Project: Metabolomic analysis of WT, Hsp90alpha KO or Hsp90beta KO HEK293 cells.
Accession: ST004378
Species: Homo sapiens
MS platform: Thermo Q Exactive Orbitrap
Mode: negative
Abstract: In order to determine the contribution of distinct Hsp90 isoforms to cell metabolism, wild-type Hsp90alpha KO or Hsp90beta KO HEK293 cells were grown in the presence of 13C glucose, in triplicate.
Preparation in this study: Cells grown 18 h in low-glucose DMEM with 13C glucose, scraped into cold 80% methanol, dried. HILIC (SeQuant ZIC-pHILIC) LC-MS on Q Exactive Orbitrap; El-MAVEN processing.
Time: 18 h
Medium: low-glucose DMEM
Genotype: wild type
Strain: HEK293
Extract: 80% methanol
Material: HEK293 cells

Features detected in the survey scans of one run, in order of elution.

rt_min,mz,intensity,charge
8.38,593.105,9.4e4,-
8.38,208.029,7.6e4,-
8.38,253.050,5.2e4,-
8.38,287.028,4.9e4,-
8.38,245.971,4.7e4,-
8.38,211.061,3.7e4,-
8.38,355.029,3.1e4,-
8.40,124.040,3.5e5,-
8.40,155.002,3.0e5,-
8.40,448.095,2.6e5,1
8.40,270.047,1.8e5,-
8.40,442.078,1.5e5,-
8.40,373.056,8.8e4,-
8.40,426.100,7.3e4,-
8.40,599.122,7.3e4,-
8.40,113.163,5.5e4,-
8.40,196.023,5.0e4,-
8.40,165.067,4.8e4,-
8.40,140.010,3.8e4,-
8.40,209.041,3.6e4,-
8.43,155.010,2.9e5,1
8.43,379.073,4.8e4,-
8.43,466.105,3.9e4,-
8.43,181.025,3.8e4,-
8.43,357.079,3.6e4,-
8.43,167.010,3.5e4,-
8.43,382.047,3.5e4,-
8.45,316.116,1.0e5,-
8.45,331.058,5.1e4,-
8.45,141.092,5.0e4,-
8.45,131.010,4.8e4,-
8.45,88.988,3.5e4,-
8.45,163.051,3.1e4,-
8.45,319.052,3.1e4,-
8.47,418.183,9.3e4,-
8.47,134.895,7.5e4,-
8.47,116.043,6.1e4,-
8.47,310.097,4.3e4,-
8.47,239.060,3.6e4,-
8.47,138.056,3.5e4,-
8.47,149.036,3.2e4,-
8.49,440.165,8.9e4,-
8.49,371.143,8.7e4,-
8.49,458.175,4.1e4,-
8.49,352.050,4.0e4,-
8.49,148.041,3.3e4,-
8.51,338.109,1.0e5,-
8.51,187.109,8.2e4,-
8.51,374.044,3.6e4,-
8.51,178.051,3.4e4,-
8.51,172.142,3.3e4,-
8.53,206.103,1.0e5,-
8.53,182.021,3.7e4,-
8.55,180.034,3.8e5,1
8.55,196.074,1.0e5,-
8.55,218.140,5.5e4,-
8.55,165.019,3.8e4,-
8.55,168.067,3.6e4,-
8.55,200.174,3.4e4,-
8.55,166.994,3.2e4,-
8.57,155.002,4.0e5,-
8.57,302.122,1.2e5,-
8.57,307.151,1.2e5,-
8.57,492.196,8.7e4,-
8.57,223.094,8.5e4,-
8.57,413.094,7.4e4,-
8.57,219.098,4.7e4,-
8.57,470.214,4.4e4,-
8.57,143.991,3.9e4,-
8.59,423.175,1.2e5,-
8.59,181.009,4.3e4,-
8.59,190.999,4.2e4,-
8.59,272.062,3.6e4,-
8.59,101.036,3.3e4,-
8.61,281.108,1.9e5,-
8.61,314.119,1.3e5,-
8.61,119.039,5.0e4,-
8.61,339.192,3.9e4,-
8.63,343.187,3.1e5,1
8.63,263.097,2.4e5,-
8.63,74.025,2.4e5,-
8.63,412.209,1.3e5,-
8.63,221.053,9.9e4,-
8.63,204.124,6.9e4,-
8.63,208.119,4.9e4,-
8.63,155.108,4.3e4,-
8.63,572.259,4.0e4,-
8.63,153.056,3.8e4,-
8.63,139.999,3.7e4,-
8.63,180.051,3.2e4,-
8.63,165.075,3.1e4,-
8.63,130.061,3.1e4,-
8.63,184.073,3.1e4,-
8.65,163.040,1.7e5,-
8.65,185.057,1.1e5,-
8.65,71.014,9.8e4,-
8.65,544.227,9.2e4,-
8.65,346.162,8.1e4,-
8.65,506.250,5.2e4,-
8.65,152.046,5.1e4,-
8.65,312.141,4.4e4,-
8.65,149.045,4.1e4,-
8.65,399.130,3.8e4,-
8.65,528.232,3.7e4,-
8.65,396.198,3.6e4,-
8.65,367.136,3.6e4,-
8.67,464.240,2.6e5,1
8.67,180.058,2.3e5,-
8.67,242.052,1.7e5,-
8.67,325.177,1.3e5,-
8.67,319.143,1.1e5,-
8.67,180.087,1.0e5,-
8.67,430.219,1.0e5,-
8.67,356.120,9.9e4,-
8.67,239.077,8.0e4,-
8.67,522.245,7.7e4,-
8.67,407.077,6.6e4,-
8.67,510.206,6.2e4,-
8.67,278.125,5.6e4,-
8.67,162.056,5.4e4,-
8.67,163.015,5.0e4,-
8.67,404.081,3.8e4,-
8.69,360.130,3.9e5,-
8.69,265.044,3.0e5,-
8.69,361.142,2.3e5,1
8.69,405.104,2.1e5,1
8.69,185.076,1.9e5,-
8.69,586.181,1.3e5,1
8.69,284.145,1.3e5,-
8.69,181.063,1.2e5,-
8.69,580.164,1.1e5,-
8.69,399.096,9.4e4,-
8.69,366.150,9.0e4,-
8.69,146.038,9.0e4,-
8.69,240.022,8.4e4,-
8.69,443.131,7.7e4,-
8.69,332.095,7.2e4,-
8.69,534.146,6.1e4,-
8.69,248.072,5.4e4,-
8.69,119.030,5.3e4,-
8.69,225.055,4.9e4,-
8.69,465.126,4.5e4,-
8.69,140.047,3.7e4,-
8.71,238.025,2.1e5,-
8.71,163.040,1.6e5,-
8.71,459.109,1.4e5,1
8.71,171.078,1.4e5,-
8.71,391.155,9.5e4,-
8.71,248.054,6.7e4,-
8.71,159.103,6.2e4,-
8.71,541.111,5.6e4,-
8.71,564.186,5.0e4,-
8.71,150.056,4.5e4,-
8.71,199.098,4.3e4,-
8.71,209.041,4.0e4,-
8.71,223.050,3.7e4,-
8.71,227.522,3.5e4,-
8.71,404.167,3.3e4,-
8.73,338.056,3.7e5,1
8.73,278.035,5.7e4,-
8.73,441.081,5.3e4,-
8.73,216.043,5.0e4,-
8.73,365.076,3.6e4,-
8.75,203.067,3.3e5,1
8.75,332.129,1.9e5,-
8.75,322.078,1.6e5,-
8.75,180.073,1.5e5,-
8.75,104.035,1.2e5,-
8.75,552.157,1.1e5,-
8.75,124.991,6.9e4,-
8.75,84.045,6.8e4,-
8.75,256.094,6.1e4,-
8.75,500.126,6.1e4,-
8.75,546.141,6.0e4,-
8.75,276.054,5.3e4,-
8.75,530.163,5.0e4,-
8.75,350.120,4.1e4,-
8.75,150.019,4.0e4,-
8.75,167.066,3.1e4,-
8.77,293.099,4.2e5,1
8.77,149.056,1.6e5,-
8.77,147.043,1.3e5,-
8.77,518.137,7.0e4,-
8.77,180.078,6.7e4,-
8.77,229.052,5.6e4,-
8.77,70.030,4.9e4,-
8.77,261.059,4.9e4,-
8.77,245.971,4.7e4,-
8.77,357.134,4.4e4,-
8.77,120.829,4.2e4,-
8.77,512.119,3.7e4,-
8.77,189.031,3.5e4,-
8.77,177.030,3.1e4,-
8.79,146.041,2.1e5,-
8.79,431.105,1.3e5,1
8.79,425.088,1.2e5,-
8.79,168.027,9.5e4,-
8.79,202.048,9.1e4,-
8.79,206.001,8.1e4,-
8.79,278.043,6.4e4,-
